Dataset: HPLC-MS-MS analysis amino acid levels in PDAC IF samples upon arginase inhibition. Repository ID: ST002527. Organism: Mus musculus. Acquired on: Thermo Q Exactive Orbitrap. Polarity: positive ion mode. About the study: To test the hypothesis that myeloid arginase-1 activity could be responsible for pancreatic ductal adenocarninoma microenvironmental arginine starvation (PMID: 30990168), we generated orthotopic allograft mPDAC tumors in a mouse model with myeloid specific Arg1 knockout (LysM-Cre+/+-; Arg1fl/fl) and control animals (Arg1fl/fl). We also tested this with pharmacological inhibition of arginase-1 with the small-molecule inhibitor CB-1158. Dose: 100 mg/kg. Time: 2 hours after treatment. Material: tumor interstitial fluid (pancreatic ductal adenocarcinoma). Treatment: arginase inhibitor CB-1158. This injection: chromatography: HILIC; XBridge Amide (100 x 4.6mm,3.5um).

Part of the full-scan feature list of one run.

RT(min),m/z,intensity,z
3.80,144.081,9.3e4,-
3.80,186.149,7.9e4,-
3.80,309.227,5.6e4,-
3.80,413.279,4.5e4,-
3.80,245.138,4.3e4,-
3.80,283.154,3.9e4,-
3.82,90.091,2.9e5,-
3.82,486.327,6.3e4,-
3.82,125.000,6.1e4,-
3.82,279.232,5.4e4,-
3.82,100.039,3.6e4,-
3.85,443.308,6.9e4,2
3.85,421.295,4.0e4,-
3.87,122.096,4.6e5,1
3.87,130.065,7.3e4,-
3.87,402.393,5.1e4,-
3.87,81.047,4.0e4,-
3.89,251.185,5.8e5,1
3.89,283.117,1.0e5,-
3.89,240.196,9.9e4,-
3.89,487.334,9.9e4,2
3.89,191.128,8.3e4,-
3.89,465.319,7.6e4,2
3.89,398.761,7.5e4,-
3.92,330.336,7.0e5,1
3.92,326.378,6.6e5,1
3.92,419.169,3.7e5,1
3.92,212.201,3.3e5,1
3.92,436.196,2.5e5,-
3.92,289.141,1.7e5,-
3.92,273.167,1.2e5,-
3.92,401.159,1.0e5,1
3.92,142.123,8.4e4,-
3.92,312.238,7.7e4,-
3.92,428.284,7.4e4,-
3.92,208.155,7.1e4,-
3.92,316.259,6.9e4,-
3.92,315.275,6.8e4,-
3.92,257.222,6.0e4,-
3.92,384.259,5.9e4,-
3.92,493.240,5.9e4,-
3.92,229.083,5.5e4,-
3.92,295.211,5.3e4,-
3.92,356.264,5.3e4,-
3.92,340.232,4.1e4,-
3.92,388.393,3.9e4,-
3.92,223.107,3.9e4,-
3.94,316.320,4.8e5,1
3.94,466.174,3.8e5,-
3.94,108.081,2.2e5,-
3.94,263.200,2.0e5,1
3.94,436.300,2.0e5,2
3.94,149.117,1.7e5,-
3.94,414.287,1.5e5,-
3.94,457.125,1.0e5,-
3.94,472.311,7.8e4,-
3.94,333.167,5.1e4,-
3.94,449.214,4.5e4,-
3.94,136.076,4.4e4,-
3.94,181.020,3.4e4,-
3.97,368.424,7.8e5,1
3.97,313.321,5.7e5,-
3.97,458.313,1.8e5,2
3.97,246.206,1.7e5,-
3.97,488.342,1.5e5,-
3.97,480.327,1.5e5,2
3.97,158.117,8.1e4,-
3.97,444.316,8.0e4,-
3.97,326.254,8.0e4,-
3.97,465.245,5.5e4,-
3.97,320.206,5.1e4,-
3.97,400.290,4.4e4,-
3.99,270.315,7.9e5,1
3.99,286.310,3.1e5,-
3.99,429.292,3.0e5,-
3.99,407.279,2.7e5,2
3.99,215.125,2.6e5,-
3.99,237.169,2.4e5,-
3.99,340.393,2.2e5,-
3.99,299.139,2.0e5,-
3.99,334.310,1.9e5,-
3.99,401.229,1.9e5,-
3.99,91.053,1.8e5,-
3.99,468.191,1.5e5,-
3.99,243.170,1.3e5,-
3.99,275.125,1.3e5,-
3.99,425.445,1.3e5,-
3.99,284.170,1.2e5,-
3.99,128.107,1.0e5,-
3.99,416.249,8.9e4,-
3.99,198.185,7.4e4,-
3.99,451.165,7.3e4,-
3.99,285.123,7.2e4,-
3.99,152.070,6.1e4,-
3.99,106.046,5.9e4,-
3.99,226.180,5.5e4,-
4.01,431.177,7.2e5,-
4.01,193.143,5.8e5,1
4.01,268.131,4.5e5,1
4.01,231.099,4.4e5,-
4.01,474.326,3.9e5,-
4.01,228.159,3.6e5,-
4.01,312.362,3.3e5,-
4.01,451.305,2.7e5,2
4.01,210.170,2.6e5,-
4.01,252.157,2.4e5,-
4.01,469.196,2.4e5,-
4.01,473.318,2.3e5,-
4.01,430.300,2.2e5,-
4.01,386.275,2.0e5,-
4.01,260.185,1.3e5,-
4.01,400.270,1.3e5,-
4.01,210.149,1.2e5,-
4.01,342.249,1.1e5,-
4.01,179.128,1.1e5,-
4.01,216.159,9.8e4,-
4.01,196.154,8.9e4,-
4.01,106.291,8.5e4,-
4.01,117.091,8.4e4,-
4.01,422.786,7.7e4,-
4.01,170.117,5.3e4,-
4.01,91.052,5.2e4,-
4.04,431.239,8.6e5,-
4.04,258.279,8.5e5,1
4.04,448.341,8.4e5,1
4.04,466.328,5.3e5,1
4.04,370.258,5.3e5,1
4.04,96.802,4.4e5,-
4.04,300.289,3.2e5,-
4.04,369.383,2.9e5,-
4.04,242.284,2.6e5,-
4.04,451.229,2.5e5,-
4.04,318.279,2.4e5,-
4.04,190.144,2.2e5,-
4.04,89.059,2.1e5,-
4.04,478.291,2.0e5,-
4.04,172.133,2.0e5,-
4.04,386.935,1.9e5,-
4.04,248.185,1.9e5,-
4.04,229.191,1.8e5,-
4.04,430.389,1.8e5,1
4.04,246.152,1.7e5,-
4.04,456.404,1.7e5,-
4.04,423.273,1.7e5,-
4.04,215.175,1.7e5,-
4.04,343.188,1.7e5,-
4.04,343.332,1.7e5,-
4.04,243.099,1.6e5,-
4.04,440.337,1.5e5,-
4.04,407.202,1.4e5,-
4.04,422.324,1.3e5,-
4.04,346.310,1.3e5,-
4.04,432.191,1.2e5,-
4.04,450.357,1.1e5,-
4.04,302.305,1.1e5,-
4.04,335.221,1.0e5,-
4.04,89.058,9.6e4,-
4.04,125.000,8.8e4,-
4.04,97.053,8.8e4,-
4.04,391.188,7.8e4,-
4.04,131.060,6.2e4,-
4.06,482.323,9.0e5,1
4.06,438.297,8.9e5,1
4.06,372.310,7.6e5,1
4.06,398.325,7.1e5,1
4.06,135.101,6.4e5,-
4.06,480.344,6.1e5,1
4.06,370.294,5.7e5,1
4.06,454.292,4.5e5,1
4.06,218.982,4.3e5,-
4.06,299.161,3.4e5,-
4.06,325.321,3.3e5,1
4.06,460.311,3.2e5,1
4.06,468.308,2.9e5,-
4.06,353.232,2.9e5,-
4.06,416.285,2.9e5,-
4.06,396.310,2.8e5,-
4.06,480.308,2.8e5,-
4.06,495.256,2.7e5,1
4.06,343.295,2.5e5,-
4.06,368.279,2.5e5,-
4.06,393.187,2.3e5,-
4.06,214.253,2.2e5,-
4.06,464.335,2.1e5,-
4.06,344.278,2.1e5,-
4.06,490.321,1.9e5,-
4.06,394.294,1.8e5,-
4.06,328.233,1.7e5,-
4.06,329.315,1.6e5,-
4.06,184.073,1.6e5,-
4.06,358.243,1.5e5,-
4.06,200.237,1.3e5,-
4.06,454.389,1.2e5,-
4.06,314.341,1.1e5,-
4.06,232.190,1.1e5,-
4.06,452.373,1.1e5,-
4.06,342.263,9.2e4,-
4.06,475.268,8.9e4,-
4.06,409.224,8.9e4,-
4.08,481.240,4.7e5,1
